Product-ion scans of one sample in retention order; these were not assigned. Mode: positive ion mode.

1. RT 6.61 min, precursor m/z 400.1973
abundant [> 40 %]: 245.1177	259.1331	273.1122	287.1279	305.1383	333.1335	347.1489	351.1445	365.1596	383.1719

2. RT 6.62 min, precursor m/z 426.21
abundant [> 40 %]: 285.1485	313.1433	331.1543	345.1704	359.1494	373.1648	377.1605	391.1761	409.1939
less abundant [10–40 %]: 363.1809

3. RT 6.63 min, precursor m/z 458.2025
abundant [> 40 %]: 257.1176	285.1125	303.1227	317.1390	331.1178	345.1335	363.1441	391.1360	409.1478	423.1613

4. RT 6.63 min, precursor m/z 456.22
abundant [> 40 %]: 329.1388	343.1544	361.1275	361.1655	371.1494	389.1600	407.1244	407.1803	421.1461	421.1935

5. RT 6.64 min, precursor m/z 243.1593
abundant [> 40 %]: 165.1277
less abundant [10–40 %]: 81.0337	133.1013	151.1120	225.1486
low abundance [≤ 10 %]: 141.0548	141.1276	147.1170	151.0756	169.1227

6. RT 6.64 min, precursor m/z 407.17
abundant [> 40 %]: 407.1696
less abundant [10–40 %]: 89.0598	227.1069	241.1215	269.1180	283.1338	311.0971	329.1390	357.1336	375.1455

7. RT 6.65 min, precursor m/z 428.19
abundant [> 40 %]: 117.0548	315.1226	333.1334	351.1442	361.1282	361.1660	379.1390	393.1539	393.1926	411.1621

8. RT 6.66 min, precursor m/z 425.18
abundant [> 40 %]: 227.1075	241.1224	269.1176	287.1282	301.1434	315.1224	329.1383	347.1489	375.1441	425.1857

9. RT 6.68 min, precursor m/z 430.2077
abundant [> 40 %]: 275.1281	285.1124	289.1434	303.1226	317.1387	335.1490	363.1443	377.1597	381.1568	395.1710

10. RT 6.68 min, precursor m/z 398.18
abundant [> 40 %]: 117.0547
less abundant [10–40 %]: 115.0755	161.0810
low abundance [≤ 10 %]: 249.1332

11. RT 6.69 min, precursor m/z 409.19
abundant [> 40 %]: 111.0443	187.0968	188.1001	271.1325	313.1437	331.1545	359.1500	377.1651	391.1753	409.1912

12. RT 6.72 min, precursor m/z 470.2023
abundant [> 40 %]: 315.1226	329.1385	343.1175	357.1328	361.1282	375.1442	389.1604	403.1328	421.1440	435.1554

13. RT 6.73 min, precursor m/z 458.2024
abundant [> 40 %]: 285.1122	303.1227	331.1175	345.1337	349.1288	363.1439	381.1537	391.1353	409.1452	423.1617

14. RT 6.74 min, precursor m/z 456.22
abundant [> 40 %]: 283.1327	311.1276	343.1547	361.1276	361.1656	389.1635	403.1756	407.1331	407.1792	421.1926

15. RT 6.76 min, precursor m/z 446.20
abundant [> 40 %]: 259.0969	273.1126	291.1229	319.1178	333.1333	337.1283	351.1443	379.1375	397.1480	411.1640

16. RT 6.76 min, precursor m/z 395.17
abundant [> 40 %]: 215.1075	229.1227	257.1168	271.1328	299.1277	317.1386	345.1342	363.1445	377.1571	395.1700

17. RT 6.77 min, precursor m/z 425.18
abundant [> 40 %]: 173.0968	241.1228	269.1176	273.1125	287.1280	301.1433	315.1229	329.1386	333.1338	347.1497

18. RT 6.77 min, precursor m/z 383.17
abundant [> 40 %]: 203.1067	217.1224	227.1074	231.1022	245.1172	259.1331	273.1124	287.1280	305.1389	333.1332

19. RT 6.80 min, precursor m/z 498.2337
abundant [> 40 %]: 325.1436	353.1385	357.1704	371.1505	385.1660	403.1297	403.1823	431.1755	445.1835	463.2030

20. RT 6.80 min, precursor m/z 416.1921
abundant [> 40 %]: 261.1125	289.1073	303.1226	307.1178	321.1335	339.1443	349.1282	353.1600	367.1390	381.1519

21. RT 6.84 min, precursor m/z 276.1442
abundant [> 40 %]: 155.0704	259.1177
less abundant [10–40 %]: 87.0442	173.0810	276.1441
low abundance [≤ 10 %]: 241.1072

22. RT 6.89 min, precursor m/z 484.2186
abundant [> 40 %]: 311.1279	329.1387	343.1543	357.1335	371.1467	375.1433	389.1614	417.1526	435.1653	449.1790

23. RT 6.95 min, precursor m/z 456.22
abundant [> 40 %]: 301.1437	329.1383	343.1545	347.1492	361.1272	361.1653	389.1628	407.1323	407.1783	421.1923

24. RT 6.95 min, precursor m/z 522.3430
abundant [> 40 %]: 110.0966	522.3431
less abundant [10–40 %]: 434.3272	504.3319
low abundance [≤ 10 %]: 81.0702	93.0701	109.0649	416.3165	486.3226	487.1959

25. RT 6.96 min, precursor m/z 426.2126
abundant [> 40 %]: 271.1328	299.1278	313.1431	331.1539	345.1702	359.1494	373.1647	377.1601	391.1771	409.1920

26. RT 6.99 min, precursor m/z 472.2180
abundant [> 40 %]: 285.1125	317.1386	327.1229	345.1334	359.1492	363.1443	377.1597	405.1543	423.1686	437.1827

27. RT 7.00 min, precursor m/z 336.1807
abundant [> 40 %]: 301.1434	319.1544
less abundant [10–40 %]: 213.1277	241.1228	255.1385	259.0964	259.1331	273.1483	283.1334	336.1823

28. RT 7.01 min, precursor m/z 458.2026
abundant [> 40 %]: 257.1175	303.1226	317.1386	331.1174	345.1332	349.1284	363.1437	391.1343	409.1461	423.1593

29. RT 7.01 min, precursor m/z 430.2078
abundant [> 40 %]: 275.1278	303.1225	317.1388	321.1338	335.1491	345.1336	349.1286	363.1442	381.1566	395.1757

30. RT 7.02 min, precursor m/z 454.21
abundant [> 40 %]: 299.1278	313.1435	327.1224	341.1386	359.1490	377.1613	387.1406	405.1531	419.1650	437.1797

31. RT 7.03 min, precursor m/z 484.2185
abundant [> 40 %]: 283.1329	311.1273	329.1386	357.1334	375.1424	389.1592	417.1516	435.1652	449.1736	467.1927

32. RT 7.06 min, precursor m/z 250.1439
abundant [> 40 %]: 250.1436
less abundant [10–40 %]: 97.0649	190.1228
low abundance [≤ 10 %]: 94.0653	134.0965	162.0915	162.1279	172.1121	176.1072	191.1306

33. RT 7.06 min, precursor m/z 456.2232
abundant [> 40 %]: 117.0547	301.1430	329.1384	333.1334	343.1545	361.1652	375.1434	389.1618	407.1769	421.1903

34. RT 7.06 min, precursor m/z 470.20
abundant [> 40 %]: 315.1226	329.1384	343.1180	375.1438	385.1678	403.1296	403.1842	417.1942	421.1438	435.2029

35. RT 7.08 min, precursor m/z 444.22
abundant [> 40 %]: 271.1330	317.1390	331.1541	349.1278	349.1652	359.1494	377.1608	395.1256	395.1792	409.1916

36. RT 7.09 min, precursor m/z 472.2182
abundant [> 40 %]: 285.1123	299.1274	317.1387	345.1336	359.1491	363.1444	377.1595	405.1525	423.1659	437.1801

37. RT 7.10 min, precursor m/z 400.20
abundant [> 40 %]: 245.1176	273.1122	287.1279	291.1230	305.1381	333.1332	351.1441	365.1593	383.1702
less abundant [10–40 %]: 259.1327

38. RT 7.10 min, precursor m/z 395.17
abundant [> 40 %]: 211.1121	215.1071	229.1228	243.1022	257.1175	271.1334	299.1278	317.1388	363.1454	395.1696

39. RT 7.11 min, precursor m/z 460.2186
abundant [> 40 %]: 273.1121	287.1280	305.1378	315.1226	333.1336	347.1495	365.1600	393.1541	411.1681	425.1858

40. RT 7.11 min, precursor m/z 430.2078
abundant [> 40 %]: 215.1068	275.1281	303.1226	317.1384	321.1330	331.1174	335.1491	363.1441	381.1554	395.1710

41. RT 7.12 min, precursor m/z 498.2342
abundant [> 40 %]: 311.1274	325.1433	343.1539	357.1703	371.1488	385.1653	403.1811	431.1711	449.1891	463.1970

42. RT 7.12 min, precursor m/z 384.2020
abundant [> 40 %]: 229.1227	271.1331	289.1434	303.1592	307.1540	317.1385	321.1700	335.1494	349.1648	367.1760

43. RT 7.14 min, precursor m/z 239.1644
abundant [> 40 %]: 193.1589	221.1539	239.1644
less abundant [10–40 %]: 95.0856	97.0649	99.0805	113.0598	119.0857	137.0962	155.1068

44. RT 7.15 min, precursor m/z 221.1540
abundant [> 40 %]: 193.1589	221.1539
less abundant [10–40 %]: 119.0857	123.0806	207.0655
low abundance [≤ 10 %]: 95.0856	105.0700	137.0962	161.1327	175.1484

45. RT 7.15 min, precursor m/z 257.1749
abundant [> 40 %]: 193.1589	221.1539
less abundant [10–40 %]: 79.0545	95.0856	97.0649	99.0805	113.0598	155.1068	175.1483	239.1644

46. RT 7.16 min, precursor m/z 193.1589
abundant [> 40 %]: 79.0545	193.1594
less abundant [10–40 %]: 91.0543	95.0857	99.0806	105.0700	109.1014	119.0857	133.1013	175.1484

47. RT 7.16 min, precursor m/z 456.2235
abundant [> 40 %]: 283.1332	301.1433	329.1385	343.1544	347.1494	361.1653	389.1605	407.1317	407.1772	421.1897

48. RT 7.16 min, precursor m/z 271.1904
abundant [> 40 %]: 193.1589	221.1539
less abundant [10–40 %]: 85.1013	95.0856	97.0649	101.0598	113.0962	115.0391	129.0548	239.1643

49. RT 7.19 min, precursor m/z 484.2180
abundant [> 40 %]: 311.1278	329.1385	343.1541	357.1331	371.1479	389.1597	399.1377	417.1490	435.1634	449.1746

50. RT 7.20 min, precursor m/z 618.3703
abundant [> 40 %]: 117.0548
less abundant [10–40 %]: 115.0755	161.0811
low abundance [≤ 10 %]: 87.0443	89.0599	117.0912	133.0865	143.1068	166.1231	618.3675

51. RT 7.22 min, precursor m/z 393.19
abundant [> 40 %]: 241.1228	255.1385	269.1538	283.1331	297.1484	315.1226	315.1592	343.1547	375.1831	393.1930

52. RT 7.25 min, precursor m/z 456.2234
abundant [> 40 %]: 199.1122	227.1076	236.0921	287.1281	301.1435	329.1387	343.1548	361.1655	389.1608	407.1765

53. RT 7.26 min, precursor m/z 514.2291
abundant [> 40 %]: 215.1285	285.1126	327.1234	341.1390	359.1497	387.1426	401.1570	419.1718	447.1599	465.1774

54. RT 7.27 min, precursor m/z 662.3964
abundant [> 40 %]: 117.0548
less abundant [10–40 %]: 115.0755	161.0813
low abundance [≤ 10 %]: 87.0442	89.0598	99.0441	131.0703	133.0862	662.3871

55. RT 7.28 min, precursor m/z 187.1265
abundant [> 40 %]: 88.0217	187.1266
less abundant [10–40 %]: 83.0858	109.1013
low abundance [≤ 10 %]: 105.0482	142.0687	159.0443

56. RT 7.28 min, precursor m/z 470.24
abundant [> 40 %]: 329.1387	343.1177	343.1553	357.1706	375.1408	375.1866	403.1821	421.1414	435.1615	435.2131

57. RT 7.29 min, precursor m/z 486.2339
abundant [> 40 %]: 89.0599	99.0441	359.1494	373.1669	377.1621	387.1431	391.1796	419.1737	437.1819	451.2052

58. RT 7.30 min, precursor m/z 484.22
abundant [> 40 %]: 283.1327	311.1280	329.1384	357.1331	371.1490	375.1444	389.1577	417.1491	435.1628	449.1741

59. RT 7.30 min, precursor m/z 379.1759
abundant [> 40 %]: 241.1230	283.1327	301.1435	347.1499	361.1650	379.1749
less abundant [10–40 %]: 213.1275	259.1333	287.1283	319.1545

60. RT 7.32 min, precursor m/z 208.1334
abundant [> 40 %]: 135.0442	208.1335
less abundant [10–40 %]: 84.9599	100.0758	143.9970
low abundance [≤ 10 %]: 102.9704	120.9809	125.9864

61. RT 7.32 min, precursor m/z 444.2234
abundant [> 40 %]: 257.1175	303.1228	317.1389	331.1540	335.1122	349.1650	377.1603	395.1245	395.1771	409.1919

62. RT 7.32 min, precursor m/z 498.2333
abundant [> 40 %]: 311.1273	343.1551	353.1385	371.1495	385.1654	389.1594	403.1774	431.1693	449.1881	463.1968

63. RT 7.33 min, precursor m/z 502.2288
abundant [> 40 %]: 255.1017	297.1124	315.1227	361.1282	375.1453	407.1720	421.1450	435.1642	449.1762	453.1770

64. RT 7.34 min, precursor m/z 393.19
abundant [> 40 %]: 227.1069	255.1018	255.1387	269.1537	297.1486	301.1436	315.1591	343.1549	375.1809	393.1916

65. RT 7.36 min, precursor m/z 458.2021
abundant [> 40 %]: 289.1074	303.1230	331.1179	331.1548	349.1287	363.1437	381.1546	391.1323	391.1840	409.1452

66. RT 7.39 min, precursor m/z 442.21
abundant [> 40 %]: 287.1279	315.1227	329.1384	333.1335	347.1492	365.1600	375.1440	379.1766	393.1546	407.1674

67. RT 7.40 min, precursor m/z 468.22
abundant [> 40 %]: 111.0441	313.1434	341.1389	355.1546	373.1659	401.1591	419.1757	433.1851	433.2312	451.2032

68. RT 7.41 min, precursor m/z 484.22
abundant [> 40 %]: 311.1277	329.1384	343.1546	357.1331	371.1485	375.1438	389.1599	417.1490	435.1613	449.1732

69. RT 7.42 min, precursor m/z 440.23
abundant [> 40 %]: 285.1125	285.1485	327.1596	345.1331	345.1707	373.1653	391.1384	391.1765	405.1968	423.1541

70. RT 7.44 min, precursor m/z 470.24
abundant [> 40 %]: 195.0655	343.1548	357.1702	361.1273	375.1431	375.1815	403.1818	421.1387	421.1882	435.2103

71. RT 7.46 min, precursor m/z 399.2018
abundant [> 40 %]: 205.1226	249.1124
less abundant [10–40 %]: 203.1068	207.1018	381.1916
low abundance [≤ 10 %]: 89.0235	89.0598	187.0755	293.1381	399.2017

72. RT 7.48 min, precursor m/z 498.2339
abundant [> 40 %]: 99.0441	117.0548	325.1433	343.1542	371.1489	385.1642	403.1768	431.1684	449.1852	463.1961

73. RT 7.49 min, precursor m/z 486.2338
abundant [> 40 %]: 271.1331	313.1433	331.1543	359.1495	373.1646	377.1608	391.1791	419.1719	437.1874	451.1995

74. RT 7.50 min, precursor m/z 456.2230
abundant [> 40 %]: 283.1325	301.1437	329.1388	343.1549	347.1498	361.1651	379.1802	389.1604	407.1735	421.1874

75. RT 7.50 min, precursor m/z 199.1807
abundant [> 40 %]: 100.0757	199.1806
less abundant [10–40 %]: 83.0857
low abundance [≤ 10 %]: 117.1023

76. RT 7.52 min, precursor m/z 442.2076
abundant [> 40 %]: 287.1279	315.1226	315.1595	333.1338	347.1493	365.1599	375.1439	393.1542	407.1663	425.1810

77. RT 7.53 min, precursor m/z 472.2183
abundant [> 40 %]: 285.1125	299.1277	303.1227	317.1386	345.1337	363.1440	377.1595	405.1500	423.1645	437.1794

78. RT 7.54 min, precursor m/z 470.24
abundant [> 40 %]: 99.0443	315.1225	325.1441	343.1547	357.1710	375.1429	375.1818	403.1811	421.1476	421.1877

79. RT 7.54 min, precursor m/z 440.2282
abundant [> 40 %]: 285.1486	327.1594	345.1331	345.1706	363.1422	373.1650	391.1291	391.1803	405.1950	423.1637

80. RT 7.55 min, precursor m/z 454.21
abundant [> 40 %]: 327.1228	327.1599	341.1759	345.1336	359.1490	387.1404	405.1505	419.1606	419.2082	437.1739

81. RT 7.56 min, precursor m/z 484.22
abundant [> 40 %]: 311.1280	329.1386	357.1333	371.1491	375.1422	389.1581	417.1447	435.1598	449.1724	467.1885

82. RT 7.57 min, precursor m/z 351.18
abundant [> 40 %]: 157.1012	171.1168	191.0686	231.1023	231.1381	273.1486	277.1072	301.1436	333.1697	351.1804

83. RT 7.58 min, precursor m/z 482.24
abundant [> 40 %]: 327.1594	359.1490	369.1702	387.1359	387.1861	415.1798	433.1450	433.1875	447.2080	465.2127

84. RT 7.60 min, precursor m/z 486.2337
abundant [> 40 %]: 299.1275	331.1541	341.1391	359.1497	377.1603	387.1442	391.1801	419.1727	437.1872	451.2072

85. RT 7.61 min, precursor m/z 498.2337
abundant [> 40 %]: 99.0443	311.1278	325.1440	343.1546	371.1494	385.1648	403.1762	431.1684	449.1845	463.1956

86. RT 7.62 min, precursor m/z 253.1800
abundant [> 40 %]: 119.0856	133.1013	159.1171	173.1327	177.1276	193.1589	199.1483	217.1591	221.1538
less abundant [10–40 %]: 157.1015

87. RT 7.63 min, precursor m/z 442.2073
abundant [> 40 %]: 287.1279	315.1224	329.1383	333.1328	347.1491	365.1599	375.1432	375.1814	393.1513	407.1636

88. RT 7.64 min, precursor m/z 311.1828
abundant [> 40 %]: 311.1833
less abundant [10–40 %]: 145.1015	159.1171	173.0964	191.1069	193.0863	205.1226	219.1020	233.1173	279.1230

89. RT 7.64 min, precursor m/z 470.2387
abundant [> 40 %]: 315.1227	315.1590	343.1548	357.1699	375.1429	375.1817	403.1805	421.1378	421.1874	435.2104

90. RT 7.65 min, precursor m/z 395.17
abundant [> 40 %]: 229.1225	243.1014	257.1174	285.1126	317.1383	395.1686
less abundant [10–40 %]: 215.1072	303.1230	345.1710	363.1447

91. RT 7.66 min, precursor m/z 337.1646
abundant [> 40 %]: 171.1171	199.1119	213.1271	217.1229	235.1330	245.1172	259.1331	305.1382	319.1539	337.1636

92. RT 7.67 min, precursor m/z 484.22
abundant [> 40 %]: 287.1277	311.1275	329.1388	357.1320	375.1433	389.1572	417.1473	435.1584	449.1700	467.1904

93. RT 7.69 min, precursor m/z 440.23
abundant [> 40 %]: 267.1387	285.1487	299.1280	327.1594	331.1540	345.1703	373.1651	391.1800	405.1935	423.2101

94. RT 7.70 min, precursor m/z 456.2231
abundant [> 40 %]: 283.1328	301.1436	311.1277	329.1384	347.1497	357.1335	361.1654	389.1598	407.1743	421.1852

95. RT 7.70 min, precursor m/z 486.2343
abundant [> 40 %]: 299.1274	313.1433	327.1232	331.1535	359.1498	377.1617	391.1786	419.1707	437.1862	451.2043

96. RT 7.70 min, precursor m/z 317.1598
abundant [> 40 %]: 141.0547	187.0603	243.1229
less abundant [10–40 %]: 97.0649	123.0442	159.0654	197.1173	239.1275	257.1383	285.1331

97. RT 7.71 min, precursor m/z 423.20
abundant [> 40 %]: 135.0808	173.0959	211.1126	229.1222	285.1123	285.1455	313.1433	327.1598	345.1703	373.1644

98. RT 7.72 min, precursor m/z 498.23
abundant [> 40 %]: 99.0441	133.1011	179.1066	325.1432	371.1490	399.1408	403.1775	431.1683	449.1820	463.1942

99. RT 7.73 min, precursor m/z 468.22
abundant [> 40 %]: 313.1432	327.1594	341.1388	359.1490	373.1650	391.1791	401.1583	419.1722	433.1814	451.1980

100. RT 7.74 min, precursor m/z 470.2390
abundant [> 40 %]: 315.1227	343.1174	343.1546	357.1704	375.1391	375.1847	403.1796	421.1380	421.1881	435.2093

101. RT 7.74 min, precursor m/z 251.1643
abundant [> 40 %]: 191.1433
less abundant [10–40 %]: 79.0545	121.0650	145.1013	177.0910	191.1071	219.0657	219.1380	233.1542	251.1642

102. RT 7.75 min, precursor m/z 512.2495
abundant [> 40 %]: 99.0442	339.1592	357.1332	385.1650	399.1826	403.1811	417.1988	445.1911	447.3458	463.2068

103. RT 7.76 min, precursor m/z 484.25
abundant [> 40 %]: 297.1119	311.1273	329.1386	343.1538	357.1336	375.1425	389.1560	417.1449	417.2032	435.1578

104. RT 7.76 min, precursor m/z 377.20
abundant [> 40 %]: 81.0702	186.2215	229.1225	271.1335	299.1642	317.1391	327.1595	345.1333	359.1857	377.1967

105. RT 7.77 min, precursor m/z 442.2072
abundant [> 40 %]: 287.1277	301.1433	315.1227	333.1333	347.1491	365.1599	375.1428	375.1814	393.1519	407.1623

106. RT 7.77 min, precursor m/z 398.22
abundant [> 40 %]: 285.1486	303.1223	303.1590	317.1753	321.1698	331.1538	349.1276	349.1649	363.1808	381.1969

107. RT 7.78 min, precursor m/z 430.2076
abundant [> 40 %]: 221.1167	303.1222	317.1383	317.1752	321.1334	335.1491	353.1599	363.1437	381.1543	395.1658

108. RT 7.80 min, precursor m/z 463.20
abundant [> 40 %]: 463.1995
less abundant [10–40 %]: 83.0493	95.0856	107.0855	133.1012	155.0705	159.0807	265.1236	297.1483	385.1657

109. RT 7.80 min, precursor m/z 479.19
abundant [> 40 %]: 479.1863
less abundant [10–40 %]: 99.0446	107.0857	161.0964	211.1126	369.1704	447.1551
low abundance [≤ 10 %]: 93.0702	95.0493	447.3483

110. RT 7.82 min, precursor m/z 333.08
abundant [> 40 %]: 333.0760
less abundant [10–40 %]: 157.1012	241.1223	273.1488	287.1644	315.1588
low abundance [≤ 10 %]: 171.1169	213.1274	227.1433	301.1443

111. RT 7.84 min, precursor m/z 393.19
abundant [> 40 %]: 227.1071	241.1234	255.1376	283.1331	301.1439	315.1592	343.1548	361.1669	375.1810	393.1908

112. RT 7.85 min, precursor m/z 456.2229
abundant [> 40 %]: 269.1174	301.1435	329.1388	343.1545	347.1493	361.1650	379.1779	389.1589	407.1716	421.1841

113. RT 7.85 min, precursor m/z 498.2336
abundant [> 40 %]: 117.0547	283.1333	325.1433	371.1489	389.1603	403.1770	417.1497	431.1645	449.1847	463.1963

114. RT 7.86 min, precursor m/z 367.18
abundant [> 40 %]: 187.1119	215.1071	229.1225	243.1389	247.1329	257.1176	275.1283	289.1438	317.1388	335.1501

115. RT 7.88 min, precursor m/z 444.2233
abundant [> 40 %]: 257.1174	299.1276	303.1225	317.1387	335.1493	349.1651	363.1442	377.1593	395.1742	409.1862

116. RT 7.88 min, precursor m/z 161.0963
abundant [> 40 %]: 133.0650	161.0963
less abundant [10–40 %]: 119.0857
low abundance [≤ 10 %]: 91.0544	105.0701	133.1009	143.0858

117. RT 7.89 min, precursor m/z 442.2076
abundant [> 40 %]: 287.1280	315.1227	333.1335	347.1490	365.1597	375.1430	375.1814	393.1538	393.1933	407.1635

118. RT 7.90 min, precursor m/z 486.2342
abundant [> 40 %]: 299.1277	327.1221	359.1494	377.1621	387.1448	391.1779	405.1535	419.1688	437.1837	451.2005

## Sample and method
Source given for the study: environmental samples
Mass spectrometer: Q Exactive
Study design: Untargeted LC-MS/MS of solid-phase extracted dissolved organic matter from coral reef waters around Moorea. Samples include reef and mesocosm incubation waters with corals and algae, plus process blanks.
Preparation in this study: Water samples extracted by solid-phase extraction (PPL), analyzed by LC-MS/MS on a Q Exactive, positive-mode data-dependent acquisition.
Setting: coral reef, Moorea
Extract: solid-phase extraction (PPL)
Material: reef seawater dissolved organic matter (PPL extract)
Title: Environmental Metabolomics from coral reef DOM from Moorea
